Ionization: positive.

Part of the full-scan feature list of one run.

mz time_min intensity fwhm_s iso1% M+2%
816.439 14.60 6.9e1 4 - -
656.427 14.60 5.9e1 8 - -
649.404 14.60 5.8e1 6 - -
622.273 14.60 5.6e1 16 - -
845.475 14.60 5.1e1 17 - -
605.373 14.60 4.5e1 6 - -
756.471 14.60 3.5e1 3 - -
797.508 14.61 9.8e1 11 - -
784.475 14.61 9.4e1 11 - -
381.239 14.61 5.4e1 22 - -
626.454 14.61 5.2e1 4 - -
805.473 14.61 4.0e1 5 - -
583.416 14.62 8.9e1 12 - -
829.496 14.62 8.8e1 8 - -
602.428 14.62 5.6e1 11 - -
825.557 14.62 4.1e1 8 - -
818.461 14.63 1.5e2 11 51 -
633.411 14.63 1.3e2 24 - -
631.401 14.63 6.9e1 23 62 -
257.265 14.64 4.3e1 2 - -
656.414 14.64 4.2e1 4 - -
859.525 14.64 4.1e1 5 - -
585.421 14.64 3.8e1 8 - -
707.444 14.64 3.5e1 6 - -
501.352 14.65 8.7e1 11 - -
643.448 14.65 8.3e1 16 52 -
391.282 14.65 3.8e1 6 - -
519.365 14.65 3.8e1 6 - -
627.279 14.66 7.3e1 10 36 -
627.459 14.66 6.6e1 4 - -
745.442 14.66 1.2e2 12 - -
989.541 14.66 1.1e2 26 - -
497.305 14.67 9.7e1 12 42 -
649.411 14.67 5.5e1 6 - -
767.505 14.67 4.9e1 11 - -
335.253 14.67 3.9e1 7 - -
279.250 14.67 3.8e1 4 - -
502.360 14.67 3.7e1 7 49 -
505.353 14.67 3.5e1 10 - -
875.503 14.68 7.0e1 11 63 -
673.454 14.68 6.6e1 6 - -
984.588 14.68 6.0e1 23 - -
751.385 14.68 3.6e1 6 - -
721.448 14.69 1.3e2 8 50 -
389.179 14.69 9.7e1 6 53 -
487.343 14.69 7.7e1 6 - -
418.195 14.69 7.5e1 9 - -
762.474 14.69 6.7e1 7 - -
626.271 14.69 5.2e1 5 - -
238.176 14.69 4.9e1 8 - -
264.864 14.70 9.7e1 11 - -
703.440 14.70 8.2e1 4 - -
797.518 14.70 7.6e1 5 60 -
835.445 14.70 5.8e1 6 - -
821.503 14.70 5.4e1 6 - -
390.179 14.70 5.1e1 8 - -
622.277 14.70 5.1e1 4 - -
512.240 14.70 4.8e1 6 - -
791.407 14.70 3.5e1 5 - -
752.497 14.71 6.7e1 5 - -
469.287 14.71 4.8e1 5 - -
677.381 14.71 4.7e1 6 - -
294.247 14.71 4.6e1 4 - -
923.303 14.71 4.4e1 4 - -
644.453 14.71 4.4e1 10 - -
335.260 14.71 4.0e1 7 - -
985.592 14.71 3.7e1 14 - -
804.469 14.71 3.7e1 5 - -
808.509 14.71 7.5e1 11 60 55
752.486 14.71 6.1e1 11 - -
265.066 14.71 5.3e1 5 - -
419.203 14.71 4.0e1 6 - -
780.541 14.71 3.8e1 6 - -
760.437 14.72 1.1e2 7 - -
487.337 14.72 7.5e1 12 - -
823.539 14.72 5.7e1 9 - -
773.401 14.72 4.6e1 7 51 -
828.528 14.72 3.7e1 11 - -
560.400 14.73 1.5e2 8 - -
833.426 14.73 1.1e2 5 - -
766.506 14.73 8.9e1 8 - -
703.431 14.73 7.4e1 10 - -
803.470 14.73 6.7e1 3 - -
512.231 14.73 4.2e1 8 54 -
656.286 14.73 3.8e1 8 - -
815.435 14.74 1.4e2 11 - -
264.539 14.74 1.3e2 10 - -
777.442 14.74 1.1e2 9 - -
739.481 14.74 8.2e1 10 48 -
990.548 14.74 7.0e1 15 - -
475.315 14.74 5.7e1 9 - -
293.230 14.74 5.7e1 11 - -
723.441 14.74 5.2e1 4 - -
820.499 14.74 4.3e1 10 - -
294.243 14.74 4.1e1 5 - -
877.531 14.74 3.8e1 4 - -
822.527 14.75 1.1e2 6 - -
270.280 14.75 7.5e1 5 - -
417.191 14.75 6.4e1 9 - -
328.248 14.75 6.4e1 10 - -
263.554 14.75 5.8e1 7 - -
543.389 14.75 5.7e1 3 - -
657.284 14.75 4.5e1 4 - -
755.440 14.75 3.5e1 9 - -
263.959 14.76 9.8e1 3 - -
655.293 14.76 7.9e1 5 - -
391.278 14.76 4.5e1 14 - -
238.180 14.76 4.4e1 3 - -
335.256 14.76 3.9e1 6 - -
236.161 14.76 3.5e1 9 - -
326.234 14.77 5.3e1 7 - -
717.395 14.77 5.2e1 7 - -
503.339 14.77 4.6e1 5 - -
641.287 14.77 3.9e1 11 - -
560.396 14.77 1.0e2 3 - -
819.482 14.77 8.9e1 4 - -
703.288 14.77 5.0e1 10 - -
688.299 14.77 3.7e1 10 - -
265.261 14.78 8.4e1 3 - -
583.412 14.78 5.8e1 3 - -
891.542 14.78 5.6e1 5 - -
632.404 14.78 5.4e1 10 - -
965.546 14.78 3.8e1 6 - -
685.278 14.79 7.2e1 7 - -
654.295 14.79 5.5e1 11 - -
504.743 14.79 3.5e1 6 - -
610.449 14.80 7.0e1 12 - -
968.585 14.80 6.0e1 9 - -
504.235 14.80 5.4e1 7 67 -
687.302 14.81 7.7e1 7 - -
840.532 14.81 6.1e1 8 - -
846.488 14.82 4.2e1 4 - -
265.253 14.82 5.8e1 7 - -
657.291 14.83 3.8e1 10 - -
245.880 14.83 3.6e1 9 - -
631.405 14.84 6.2e1 5 - -
643.447 14.85 5.7e1 8 - -
317.211 14.85 3.7e1 7 - -
655.291 14.86 1.0e2 5 - -
410.193 14.86 8.4e1 6 - -
767.486 14.86 7.9e1 6 - -
584.421 14.86 7.0e1 8 - -
773.395 14.86 5.8e1 8 - -
475.303 14.86 5.5e1 8 - -
808.526 14.86 5.4e1 3 - -
632.398 14.86 4.2e1 4 - -
788.478 14.86 3.7e1 5 - -
383.255 14.86 3.5e1 16 - -
149.021 14.87 6.8e1 7 - -
711.364 14.87 6.2e1 7 - -
284.287 14.87 5.7e1 12 - -
699.406 14.87 5.7e1 4 - -
814.510 14.87 5.1e1 5 - -
351.122 14.87 4.4e1 7 - -
686.289 14.87 3.9e1 10 - -
792.519 14.88 1.3e2 8 49 -
555.365 14.88 1.2e2 8 - -
349.128 14.88 9.5e1 8 - -
409.698 14.88 8.6e1 8 - -
515.337 14.88 7.7e1 5 - -
711.353 14.88 6.6e1 4 - -
751.384 14.88 6.2e1 6 - -
963.329 14.88 6.1e1 5 59 50
789.932 14.88 5.3e1 4 - -
717.398 14.88 1.5e2 5 - -
791.425 14.88 8.6e1 6 - -
763.479 14.88 8.3e1 7 - -
790.937 14.88 4.6e1 5 - -
410.695 14.88 4.5e1 5 - -
139.988 14.88 3.7e1 17 - -
470.281 14.89 5.9e1 8 - -
810.400 14.89 5.1e1 7 - -
768.486 14.89 4.8e1 7 - -
867.384 14.89 3.5e1 4 - -
807.535 14.90 1.0e2 9 - -
677.356 14.90 8.8e1 6 - -
787.480 14.90 6.3e1 10 - -
349.226 14.90 5.8e1 3 - -
853.382 14.90 4.3e1 6 - -
865.404 14.90 4.3e1 7 - -
752.447 14.91 8.1e1 6 - -
243.884 14.91 8.1e1 15 - -
184.983 14.91 4.5e1 5 - -
758.416 14.92 8.3e1 8 - -
143.959 14.92 6.9e1 13 - -
804.495 14.92 5.4e1 6 - -
789.943 14.92 4.2e1 2 - -
111.519 14.92 3.9e1 17 - -
764.474 14.92 3.8e1 4 - -
719.432 14.92 3.7e1 6 - -
770.466 14.92 3.6e1 3 - -
862.522 14.93 9.4e1 6 - -
138.978 14.93 6.8e1 18 - -
354.332 14.93 6.3e1 5 - -
585.433 14.93 4.9e1 8 - -
748.477 14.93 1.1e2 10 51 -
354.328 14.93 7.0e1 11 - -
884.472 14.93 5.6e1 4 - -
336.323 14.93 4.8e1 4 - -
489.351 14.94 8.0e1 5 34 -
